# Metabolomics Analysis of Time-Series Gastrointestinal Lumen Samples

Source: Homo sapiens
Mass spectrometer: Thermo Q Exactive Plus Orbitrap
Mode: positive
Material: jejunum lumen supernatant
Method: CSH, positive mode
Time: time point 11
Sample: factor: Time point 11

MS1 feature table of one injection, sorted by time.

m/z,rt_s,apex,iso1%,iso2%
124.0830,79,2.1e5,-,-
534.2980,79,1.8e5,-,-
300.2911,79,5.4e5,18,-
351.3385,79,3.7e5,28,-
498.3800,79,2.9e5,31,-
322.2731,79,2.1e5,12,-
616.3485,80,7.1e5,33,-
343.3334,80,2.0e5,12,-
471.3809,80,1.8e5,39,-
278.8945,80,1.5e5,-,-
356.9108,80,1.4e5,-,-
454.2948,80,5.4e5,21,-
312.2548,80,1.6e5,-,-
196.1599,80,1.3e5,-,-
444.3337,81,7.1e5,24,-
384.3124,81,6.0e5,-,-
488.3603,81,3.0e5,24,-
428.3388,81,3.8e5,25,-
383.2807,81,1.5e5,-,-
288.9233,82,4.1e5,-,-
220.9352,82,2.7e5,-,-
226.9522,82,2.4e5,-,-
214.1130,82,1.4e5,-,-
139.1235,83,5.0e5,-,-
280.2647,83,2.0e5,-,-
436.3440,83,2.0e5,-,-
460.2713,83,1.8e5,-,-
228.1058,83,1.4e5,-,-
546.3576,83,7.5e5,30,-
607.3092,83,5.0e5,27,-
575.3925,83,2.6e5,-,-
597.2798,83,2.0e5,-,-
669.2800,83,1.7e5,-,-
196.1811,83,1.5e5,-,-
302.3067,83,1.2e5,-,-
339.2543,84,4.8e5,20,-
322.2753,84,4.7e5,22,-
601.2920,84,3.9e5,-,-
214.1505,84,3.8e5,-,-
134.8276,84,2.9e5,-,-
321.2438,84,2.4e5,-,-
350.2555,84,2.2e5,-,-
385.3161,84,1.7e5,-,-
220.0519,84,1.2e5,-,-
618.4606,84,7.6e5,30,-
604.4443,84,5.9e5,29,-
548.3815,84,5.3e5,44,-
236.1686,84,3.5e5,-,-
133.5888,84,3.5e5,-,-
590.4282,84,3.0e5,-,-
332.3325,84,2.7e5,-,-
133.5920,84,2.7e5,-,-
134.8308,84,2.2e5,-,-
140.5966,84,1.8e5,-,-
588.3942,84,1.6e5,-,-
372.3124,85,1.7e5,-,-
411.3596,85,1.4e5,-,-
726.4669,85,3.0e5,-,-
331.2859,85,2.2e5,-,-
478.3313,85,6.8e5,-,-
663.3987,85,2.7e5,-,-
1172.7095,85,2.5e5,-,-
368.2809,85,2.1e5,-,-
184.0742,86,6.8e5,-,-
265.2537,86,5.4e5,-,-
493.3033,86,5.2e5,-,-
499.4094,86,5.1e5,-,-
540.3796,86,4.3e5,-,-
412.3082,86,3.9e5,-,-
499.3052,86,2.4e5,-,-
129.5785,86,2.0e5,-,-
519.3504,86,1.9e5,-,-
1024.1577,86,1.5e5,-,-
681.4090,87,5.9e5,-,-
410.2684,87,4.3e5,-,-
130.5869,87,2.7e5,-,-
124.5845,87,2.6e5,-,-
124.5870,87,1.5e5,-,-
129.5813,87,1.5e5,-,-
523.3404,87,1.3e5,-,-
125.0003,87,1.3e5,-,-
515.3151,87,7.0e5,36,-
1017.6934,87,6.3e5,53,-
580.2945,87,4.9e5,24,-
1018.6382,87,3.3e5,-,-
762.9821,87,2.9e5,-,-
130.5897,87,1.7e5,-,-
412.3444,87,1.6e5,-,-
231.1104,87,1.5e5,-,-
520.3292,87,8.3e5,-,-
1014.1611,87,4.3e5,-,-
1039.6751,87,3.8e5,81,-
586.3123,88,7.6e5,22,-
214.1468,88,5.7e5,-,-
949.6288,88,2.8e5,-,-
214.0695,88,1.8e5,-,-
476.2764,89,5.0e5,24,-
554.3958,89,2.3e5,-,-
642.3639,89,1.7e5,-,-
291.2331,89,1.2e5,-,-
